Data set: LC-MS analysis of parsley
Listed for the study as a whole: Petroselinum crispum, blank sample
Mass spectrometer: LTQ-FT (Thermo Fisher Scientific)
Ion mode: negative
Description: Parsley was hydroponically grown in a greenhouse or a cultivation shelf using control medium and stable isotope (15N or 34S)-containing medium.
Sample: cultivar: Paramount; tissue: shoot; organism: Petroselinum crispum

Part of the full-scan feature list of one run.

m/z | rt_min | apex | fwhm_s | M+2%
726.6403 | 11.08 | 2.2e4 | 13 | -
538.7489 | 11.08 | 2.2e4 | 20 | -
1150.4063 | 11.08 | 1.8e4 | 9 | -
890.5672 | 11.12 | 7.6e4 | 11 | -
892.5654 | 11.12 | 6.4e4 | 11 | -
974.5281 | 11.12 | 6.4e4 | 11 | -
790.6323 | 11.12 | 2.5e4 | 15 | -
1226.4118 | 11.12 | 2.4e4 | 11 | -
706.6707 | 11.12 | 2.2e4 | 20 | -
894.5614 | 11.12 | 2.2e4 | 22 | -
958.5543 | 11.12 | 2.1e4 | 9 | -
1312.3740 | 11.12 | 2.0e4 | 10 | -
333.0593 | 11.16 | 4.5e4 | 8 | -
603.0036 | 11.19 | 6.4e4 | 8 | -
686.9642 | 11.19 | 3.5e4 | 8 | -
510.9068 | 11.19 | 3.0e4 | 12 | -
426.9454 | 11.19 | 2.8e4 | 8 | -
618.7515 | 11.19 | 2.5e4 | 15 | -
1052.6294 | 11.19 | 2.5e4 | 10 | -
854.8874 | 11.19 | 2.2e4 | 8 | -
752.8655 | 11.19 | 2.1e4 | 8 | -
584.9435 | 11.19 | 2.0e4 | 8 | -
364.8700 | 11.19 | 2.0e4 | 17 | -
700.7145 | 11.22 | 4.8e4 | 24 | -
526.1913 | 11.22 | 4.7e4 | 24 | -
784.6759 | 11.22 | 4.6e4 | 17 | -
868.6375 | 11.22 | 4.4e4 | 15 | -
581.5787 | 11.22 | 4.3e4 | 26 | -
888.6062 | 11.22 | 4.2e4 | 29 | -
594.8678 | 11.22 | 4.2e4 | 12 | -
804.6456 | 11.22 | 4.0e4 | 26 | -
649.9975 | 11.22 | 3.9e4 | 26 | -
884.7070 | 11.22 | 3.7e4 | 12 | -
927.5906 | 11.22 | 3.6e4 | 12 | -
1056.5319 | 11.22 | 3.5e4 | 12 | -
1222.4551 | 11.22 | 3.5e4 | 12 | -
720.6826 | 11.22 | 3.4e4 | 29 | -
887.6096 | 11.22 | 3.1e4 | 24 | -
968.6678 | 11.22 | 3.1e4 | 10 | -
259.0228 | 11.22 | 2.8e4 | 12 | -
1011.5514 | 11.22 | 2.8e4 | 12 | -
480.4339 | 11.22 | 2.7e4 | 17 | -
954.5963 | 11.22 | 2.6e4 | 22 | -
702.7125 | 11.22 | 2.4e4 | 17 | -
1036.5595 | 11.22 | 2.4e4 | 15 | -
926.5918 | 11.22 | 2.4e4 | 12 | -
762.7902 | 11.22 | 2.3e4 | 10 | -
552.4981 | 11.22 | 2.3e4 | 17 | -
1136.5907 | 11.22 | 2.1e4 | 10 | -
716.7840 | 11.22 | 2.1e4 | 15 | -
886.7059 | 11.22 | 2.0e4 | 8 | -
632.8236 | 11.22 | 2.0e4 | 12 | -
441.9997 | 11.22 | 1.9e4 | 19 | -
878.6223 | 11.22 | 1.8e4 | 10 | -
793.6617 | 11.22 | 1.8e4 | 15 | -
1052.5338 | 11.25 | 9.7e4 | 24 | 89
1138.4933 | 11.25 | 5.7e4 | 12 | 33
759.6679 | 11.25 | 5.5e4 | 15 | 31
675.7073 | 11.25 | 5.2e4 | 12 | -
1136.4951 | 11.25 | 5.1e4 | 15 | -
616.7537 | 11.25 | 4.9e4 | 24 | -
758.6685 | 11.25 | 4.3e4 | 26 | -
843.6300 | 11.25 | 4.1e4 | 12 | -
842.6307 | 11.25 | 3.9e4 | 17 | -
674.7083 | 11.25 | 3.8e4 | 15 | -
532.7927 | 11.25 | 3.8e4 | 24 | -
952.5991 | 11.25 | 3.7e4 | 17 | -
972.5691 | 11.25 | 3.6e4 | 15 | -
636.7238 | 11.25 | 3.3e4 | 29 | -
870.6353 | 11.25 | 2.8e4 | 12 | -
1038.5580 | 11.25 | 2.7e4 | 15 | -
1220.4581 | 11.25 | 2.7e4 | 24 | -
552.7630 | 11.25 | 2.6e4 | 26 | -
448.8311 | 11.25 | 2.6e4 | 24 | -
786.6735 | 11.25 | 2.5e4 | 15 | -
961.5834 | 11.25 | 2.3e4 | 8 | -
709.7003 | 11.25 | 2.2e4 | 17 | -
1010.5516 | 11.25 | 2.0e4 | 10 | -
1120.5224 | 11.25 | 2.0e4 | 10 | -
534.7910 | 11.25 | 1.8e4 | 15 | -
736.6594 | 11.29 | 2.7e4 | 15 | -
1014.5315 | 11.29 | 2.5e4 | 13 | -
606.0741 | 11.29 | 2.0e4 | 11 | -
762.6510 | 11.33 | 3.2e4 | 11 | -
930.5707 | 11.33 | 2.6e4 | 24 | -
480.4479 | 11.33 | 2.4e4 | 16 | -
432.8151 | 11.36 | 9.0e4 | 12 | -
724.6522 | 11.36 | 8.9e4 | 12 | -
736.6695 | 11.36 | 8.0e4 | 11 | -
348.8539 | 11.36 | 7.9e4 | 9 | -
1058.4991 | 11.36 | 7.3e4 | 14 | -
652.7089 | 11.36 | 6.8e4 | 9 | -
568.7475 | 11.36 | 6.7e4 | 9 | -
686.6966 | 11.36 | 6.3e4 | 12 | -
554.7323 | 11.36 | 5.8e4 | 9 | -
638.6933 | 11.36 | 5.5e4 | 12 | -
942.5484 | 11.36 | 5.5e4 | 9 | -
602.7355 | 11.36 | 5.4e4 | 14 | -
858.5874 | 11.36 | 5.1e4 | 9 | -
1144.4591 | 11.36 | 4.7e4 | 14 | -
650.0085 | 11.36 | 4.3e4 | 19 | -
1142.4599 | 11.36 | 4.3e4 | 11 | -
581.5880 | 11.36 | 4.2e4 | 17 | -
1182.4152 | 11.36 | 3.5e4 | 12 | -
944.5461 | 11.36 | 3.4e4 | 9 | -
790.6403 | 11.36 | 3.4e4 | 9 | -
613.8973 | 11.36 | 3.2e4 | 17 | -
640.6912 | 11.36 | 3.2e4 | 9 | -
1180.4171 | 11.36 | 3.2e4 | 9 | -
1381.2178 | 11.36 | 3.0e4 | 15 | -
846.6124 | 11.36 | 2.9e4 | 11 | -
386.8096 | 11.36 | 2.9e4 | 9 | -
470.7712 | 11.36 | 2.8e4 | 12 | -
1028.5074 | 11.36 | 2.8e4 | 9 | -
264.8926 | 11.36 | 2.7e4 | 9 | -
690.6315 | 11.36 | 2.7e4 | 19 | -
552.5101 | 11.36 | 2.6e4 | 38 | -
1104.9884 | 11.36 | 2.3e4 | 17 | -
706.6794 | 11.36 | 2.3e4 | 11 | -
889.5919 | 11.36 | 2.2e4 | 19 | -
761.6510 | 11.36 | 2.2e4 | 11 | -
760.6089 | 11.36 | 2.2e4 | 9 | -
874.5997 | 11.36 | 2.2e4 | 9 | -
849.9988 | 11.36 | 2.1e4 | 26 | -
434.8136 | 11.36 | 2.1e4 | 9 | -
765.6333 | 11.36 | 2.1e4 | 9 | -
726.6498 | 11.36 | 2.0e4 | 9 | -
764.6351 | 11.36 | 2.0e4 | 9 | -
1062.4962 | 11.36 | 1.9e4 | 15 | -
442.0079 | 11.36 | 1.9e4 | 24 | -
974.5379 | 11.40 | 8.5e4 | 14 | 78
1060.4980 | 11.40 | 6.5e4 | 14 | -
518.7746 | 11.40 | 5.4e4 | 12 | -
613.8874 | 11.40 | 3.4e4 | 26 | -
894.5737 | 11.40 | 2.5e4 | 12 | -
845.6113 | 11.40 | 1.8e4 | 22 | -
466.8034 | 11.44 | 9.6e4 | 31 | -
212.9213 | 11.44 | 5.3e4 | 29 | -
298.8807 | 11.44 | 4.1e4 | 31 | -
212.9207 | 11.48 | 4.6e4 | 29 | -
1128.4631 | 11.48 | 3.9e4 | 9 | -
736.7098 | 11.48 | 2.7e4 | 19 | -
644.8685 | 11.48 | 2.6e4 | 9 | -
563.8380 | 11.48 | 2.2e4 | 83 | -
518.8413 | 11.48 | 2.0e4 | 59 | -
797.6363 | 11.48 | 2.0e4 | 12 | -
633.7319 | 11.48 | 1.9e4 | 14 | -
624.6963 | 11.52 | 9.6e4 | 9 | -
876.5798 | 11.52 | 8.9e4 | 12 | -
540.7352 | 11.52 | 8.8e4 | 9 | -
874.5823 | 11.52 | 8.7e4 | 12 | -
960.5409 | 11.52 | 8.2e4 | 12 | -
454.7764 | 11.52 | 7.0e4 | 9 | -
370.8150 | 11.52 | 6.7e4 | 9 | -
286.8536 | 11.52 | 5.6e4 | 9 | -
581.6098 | 11.52 | 4.9e4 | 18 | -
698.6284 | 11.52 | 4.9e4 | 9 | -
456.7738 | 11.52 | 4.6e4 | 9 | -
526.2183 | 11.52 | 4.5e4 | 18 | -
614.7443 | 11.52 | 3.9e4 | 65 | -
964.8353 | 11.52 | 3.9e4 | 81 | -
612.6703 | 11.52 | 3.9e4 | 9 | -
562.9561 | 11.52 | 3.8e4 | 68 | -
962.2559 | 11.52 | 3.7e4 | 79 | -
519.2154 | 11.52 | 3.5e4 | 74 | -
967.4281 | 11.52 | 3.4e4 | 53 | -
612.6517 | 11.52 | 3.4e4 | 76 | -
1120.6270 | 11.52 | 3.3e4 | 48 | -
526.2342 | 11.52 | 3.3e4 | 16 | -
710.6553 | 11.52 | 3.3e4 | 12 | -
480.4621 | 11.52 | 3.2e4 | 16 | -
748.6506 | 11.52 | 3.1e4 | 65 | -
1124.1265 | 11.52 | 3.1e4 | 51 | -
562.0769 | 11.52 | 3.0e4 | 65 | -
626.6941 | 11.52 | 3.0e4 | 9 | -
747.0966 | 11.52 | 2.8e4 | 74 | -
675.7553 | 11.52 | 2.7e4 | 45 | -
1122.3737 | 11.52 | 2.7e4 | 48 | -
561.2006 | 11.52 | 2.7e4 | 76 | -
481.1380 | 11.52 | 2.5e4 | 55 | -
560.3270 | 11.52 | 2.4e4 | 76 | -
480.4746 | 11.52 | 2.4e4 | 9 | -
372.8124 | 11.52 | 2.3e4 | 9 | -
610.5732 | 11.52 | 2.3e4 | 70 | -
552.5450 | 11.52 | 2.0e4 | 9 | -
479.8553 | 11.52 | 1.8e4 | 40 | -
843.1051 | 11.56 | 4.6e4 | 79 | -
650.0328 | 11.56 | 4.6e4 | 16 | -
517.7219 | 11.56 | 4.1e4 | 76 | -
750.2110 | 11.56 | 3.9e4 | 79 | -
392.9844 | 11.56 | 3.5e4 | 12 | -
736.6997 | 11.56 | 3.2e4 | 32 | -
959.6907 | 11.56 | 3.2e4 | 67 | -
516.9783 | 11.56 | 3.2e4 | 65 | -
1105.0294 | 11.56 | 2.8e4 | 46 | -
1127.6476 | 11.56 | 2.8e4 | 42 | -
677.0265 | 11.56 | 2.6e4 | 76 | -
1125.8845 | 11.56 | 2.4e4 | 42 | -
847.0729 | 11.56 | 2.4e4 | 49 | -
673.2278 | 11.56 | 2.1e4 | 55 | -
846.0773 | 11.56 | 2.0e4 | 42 | -
476.9458 | 11.56 | 2.0e4 | 12 | -
309.0232 | 11.56 | 1.8e4 | 12 | -
225.0620 | 11.60 | 4.0e4 | 16 | -
225.0612 | 11.60 | 3.7e4 | 11 | -
736.6808 | 11.60 | 2.6e4 | 35 | -
850.0094 | 11.60 | 2.2e4 | 23 | -
526.2043 | 11.63 | 4.0e4 | 37 | -
581.5924 | 11.63 | 3.9e4 | 16 | -
1381.2422 | 11.63 | 3.1e4 | 11 | -
581.6006 | 11.63 | 2.8e4 | 13 | -
311.1097 | 11.67 | 4.7e4 | 9 | -
650.0121 | 11.67 | 3.4e4 | 11 | -
526.2103 | 11.67 | 2.2e4 | 38 | -
325.1254 | 11.74 | 4.8e4 | 11 | -
561.1106 | 11.74 | 2.2e4 | 17 | -
377.0856 | 11.79 | 7.7e4 | 19 | -
329.0870 | 11.79 | 5.6e4 | 15 | -
581.6102 | 11.79 | 3.3e4 | 19 | -
526.2234 | 11.79 | 3.0e4 | 24 | -
379.0828 | 11.79 | 2.3e4 | 19 | -
480.4660 | 11.79 | 2.1e4 | 30 | -
1381.2738 | 11.79 | 2.1e4 | 15 | -
474.1971 | 11.82 | 3.1e4 | 11 | -
381.1991 | 11.82 | 2.1e4 | 11 | -
145.0617 | 11.86 | 6.6e4 | 15 | -
626.2539 | 11.86 | 4.5e4 | 13 | -
736.3455 | 11.86 | 3.9e4 | 11 | -
341.1092 | 11.86 | 3.3e4 | 19 | -
284.1384 | 11.86 | 3.1e4 | 13 | -
670.2436 | 11.86 | 2.1e4 | 13 | -
533.3070 | 11.86 | 1.9e4 | 8 | -
671.2025 | 11.86 | 1.9e4 | 13 | -
643.3993 | 11.86 | 1.9e4 | 8 | -
636.2831 | 11.86 | 1.8e4 | 8 | -
474.1464 | 11.89 | 2.3e4 | 20 | -
145.0622 | 11.89 | 2.2e4 | 15 | -
415.1569 | 11.93 | 4.8e4 | 11 | -
613.9144 | 11.93 | 2.3e4 | 24 | -
195.0504 | 11.97 | 2.7e4 | 8 | -
402.1647 | 11.97 | 1.8e4 | 10 | -
439.0858 | 12.00 | 2.9e4 | 17 | -
146.0455 | 12.00 | 2.7e4 | 8 | -
579.1778 | 12.00 | 2.2e4 | 10 | -
195.0510 | 12.03 | 6.9e4 | 13 | -
325.1254 | 12.03 | 5.6e4 | 12 | -
237.0618 | 12.03 | 4.4e4 | 8 | -
237.0612 | 12.03 | 4.3e4 | 12 | -
416.1411 | 12.03 | 3.2e4 | 8 | -
355.0882 | 12.03 | 3.0e4 | 24 | -
396.1988 | 12.03 | 2.2e4 | 10 | -
539.1382 | 12.03 | 2.0e4 | 10 | -
195.0507 | 12.06 | 7.9e4 | 12 | -
403.1487 | 12.06 | 5.7e4 | 10 | -
417.1249 | 12.06 | 4.6e4 | 11 | -
386.1305 | 12.06 | 4.4e4 | 10 | -
225.0612 | 12.06 | 3.7e4 | 8 | -
331.0549 | 12.06 | 2.4e4 | 12 | -
601.1382 | 12.06 | 2.4e4 | 12 | -
745.2635 | 12.06 | 1.9e4 | 10 | -
535.1515 | 12.06 | 1.9e4 | 12 | -
650.2143 | 12.10 | 8.6e4 | 13 | -
225.0612 | 12.10 | 6.4e4 | 27 | -
146.0457 | 12.10 | 6.1e4 | 11 | -
215.0329 | 12.10 | 4.2e4 | 14 | -
215.0326 | 12.10 | 3.5e4 | 12 | -
581.6015 | 12.10 | 2.6e4 | 28 | -
277.0333 | 12.10 | 2.4e4 | 11 | -
526.2112 | 12.10 | 2.3e4 | 11 | -
441.1011 | 12.10 | 2.2e4 | 12 | -
375.1143 | 12.10 | 2.2e4 | 11 | -
405.1247 | 12.14 | 3.0e4 | 12 | -
328.1248 | 12.17 | 6.9e4 | 14 | -
227.0771 | 12.17 | 2.7e4 | 6 | -
528.1332 | 12.23 | 1.8e4 | 22 | -
526.2304 | 12.26 | 2.5e4 | 16 | -
581.6220 | 12.30 | 2.7e4 | 20 | -
399.1274 | 12.30 | 2.6e4 | 18 | -
650.0462 | 12.30 | 2.5e4 | 18 | -
480.4721 | 12.30 | 2.0e4 | 16 | -
409.1562 | 12.33 | 5.0e4 | 14 | -
279.0487 | 12.33 | 2.2e4 | 22 | -
217.0481 | 12.37 | 4.3e4 | 22 | -
872.2633 | 12.37 | 1.9e4 | 10 | -
441.1013 | 12.40 | 7.0e4 | 13 | -
239.0771 | 12.40 | 3.0e4 | 17 | -
785.2323 | 12.40 | 2.3e4 | 11 | -
519.1790 | 12.43 | 6.7e4 | 12 | -
581.6061 | 12.43 | 5.0e4 | 8 | -
379.1011 | 12.43 | 5.0e4 | 11 | -
687.2554 | 12.43 | 4.8e4 | 11 | -
526.2143 | 12.43 | 4.7e4 | 18 | -
480.4586 | 12.43 | 3.5e4 | 6 | -
537.1669 | 12.43 | 3.4e4 | 22 | -
489.1934 | 12.43 | 3.3e4 | 11 | -
583.2090 | 12.43 | 2.6e4 | 11 | -
994.3451 | 12.43 | 2.5e4 | 11 | -
442.0220 | 12.43 | 2.2e4 | 11 | -
723.2320 | 12.43 | 2.1e4 | 14 | -
847.2920 | 12.47 | 8.8e4 | 9 | -
237.0618 | 12.47 | 8.2e4 | 22 | -
419.1405 | 12.47 | 7.8e4 | 17 | -
649.2306 | 12.47 | 7.7e4 | 11 | -
731.2451 | 12.47 | 7.0e4 | 12 | -
1023.3472 | 12.47 | 6.0e4 | 16 | -
225.0619 | 12.47 | 5.8e4 | 22 | -
945.2699 | 12.47 | 4.9e4 | 16 | -
207.0514 | 12.47 | 4.8e4 | 20 | -
743.2460 | 12.47 | 3.7e4 | 12 | -
581.5926 | 12.47 | 3.1e4 | 12 | -
650.0137 | 12.47 | 3.0e4 | 18 | -
685.2399 | 12.47 | 2.9e4 | 16 | -
526.2046 | 12.47 | 2.8e4 | 18 | -
633.1280 | 12.47 | 2.7e4 | 9 | -
1381.2432 | 12.47 | 2.7e4 | 22 | -
650.0232 | 12.47 | 2.6e4 | 24 | -
375.1145 | 12.47 | 2.2e4 | 24 | -
863.3087 | 12.47 | 2.2e4 | 11 | -
347.1196 | 12.51 | 7.5e4 | 16 | -
883.2688 | 12.51 | 6.1e4 | 12 | 25
526.2213 | 12.51 | 4.7e4 | 12 | -
650.0353 | 12.51 | 4.3e4 | 14 | -
613.9212 | 12.51 | 3.5e4 | 16 | -
341.1090 | 12.51 | 3.4e4 | 11 | -
345.1041 | 12.51 | 3.4e4 | 14 | -
207.0506 | 12.51 | 3.4e4 | 15 | -
480.4636 | 12.51 | 3.2e4 | 16 | -
697.2039 | 12.51 | 3.1e4 | 16 | -
736.7025 | 12.51 | 2.9e4 | 12 | -
1381.2782 | 12.51 | 2.8e4 | 28 | -
552.5307 | 12.51 | 2.8e4 | 22 | -
690.6608 | 12.51 | 2.8e4 | 11 | -
976.2961 | 12.51 | 2.6e4 | 8 | -
417.1250 | 12.51 | 2.4e4 | 12 | -
859.2568 | 12.51 | 2.2e4 | 12 | -
593.1570 | 12.51 | 2.2e4 | 14 | -
727.2142 | 12.51 | 2.2e4 | 14 | -
895.2683 | 12.51 | 2.1e4 | 10 | -
729.2294 | 12.51 | 2.0e4 | 12 | -
179.0559 | 12.51 | 1.9e4 | 34 | -
569.1930 | 12.51 | 1.8e4 | 13 | -
237.0618 | 12.54 | 7.3e4 | 11 | -
1105.3064 | 12.54 | 6.5e4 | 12 | 15
1245.3987 | 12.54 | 6.2e4 | 12 | 21
699.2193 | 12.54 | 5.1e4 | 16 | -
526.2261 | 12.54 | 4.5e4 | 8 | -
943.2546 | 12.54 | 3.5e4 | 16 | -
613.9312 | 12.54 | 3.2e4 | 10 | -
480.4681 | 12.54 | 2.9e4 | 8 | -
881.2540 | 12.54 | 2.8e4 | 10 | -
552.5389 | 12.54 | 2.6e4 | 28 | -
1154.3815 | 12.54 | 2.6e4 | 14 | -
1085.3620 | 12.54 | 2.3e4 | 12 | -
845.2765 | 12.54 | 2.1e4 | 12 | -
706.2397 | 12.54 | 2.1e4 | 10 | -
850.0367 | 12.54 | 2.1e4 | 18 | -
1141.3622 | 12.54 | 2.0e4 | 8 | -
442.0305 | 12.54 | 2.0e4 | 16 | -
917.2616 | 12.54 | 1.9e4 | 10 | -
409.2891 | 12.54 | 1.8e4 | 8 | -
1173.3792 | 12.58 | 9.5e4 | 10 | -
1215.3885 | 12.58 | 5.4e4 | 12 | 22
637.1944 | 12.58 | 4.7e4 | 14 | -
1021.3318 | 12.58 | 4.0e4 | 14 | -
713.2360 | 12.58 | 3.7e4 | 12 | -
526.2337 | 12.58 | 2.8e4 | 21 | -
1412.4441 | 12.58 | 2.7e4 | 8 | -
582.1967 | 12.58 | 2.6e4 | 20 | -
552.5439 | 12.58 | 2.1e4 | 12 | -
1171.2796 | 12.60 | 7.5e4 | 8 | 19
242.0520 | 12.60 | 2.9e4 | 14 | -
1013.3411 | 12.60 | 2.5e4 | 14 | -
1011.3253 | 12.60 | 2.2e4 | 14 | -
480.4545 | 12.60 | 2.2e4 | 12 | -
748.2356 | 12.63 | 8.2e4 | 14 | -
639.1992 | 12.63 | 7.6e4 | 25 | -
551.1833 | 12.63 | 6.8e4 | 27 | -
770.1606 | 12.63 | 5.7e4 | 12 | -
880.2790 | 12.63 | 4.5e4 | 12 | -
750.2518 | 12.63 | 4.1e4 | 12 | -
1011.2417 | 12.63 | 3.2e4 | 12 | -
1009.2246 | 12.63 | 3.0e4 | 10 | -
842.1820 | 12.63 | 2.5e4 | 10 | -
507.0724 | 12.67 | 2.8e4 | 17 | -
479.1621 | 12.70 | 7.3e4 | 15 | -
718.2259 | 12.70 | 4.1e4 | 22 | -
720.2416 | 12.70 | 2.7e4 | 11 | -
1250.4172 | 12.78 | 8.6e4 | 13 | 18
521.1728 | 12.78 | 2.9e4 | 22 | -
874.2309 | 12.78 | 2.0e4 | 15 | -
449.1515 | 12.78 | 2.0e4 | 13 | -
811.2359 | 12.82 | 3.9e4 | 18 | -
519.1571 | 12.82 | 3.8e4 | 11 | -
878.2633 | 12.82 | 2.3e4 | 11 | -
346.0992 | 12.86 | 3.0e4 | 11 | -
650.1188 | 12.86 | 2.8e4 | 23 | -
817.1613 | 12.86 | 2.2e4 | 9 | -
579.1781 | 12.89 | 8.9e4 | 32 | -
505.0567 | 12.89 | 8.5e4 | 9 | -
616.2211 | 12.89 | 8.3e4 | 11 | -
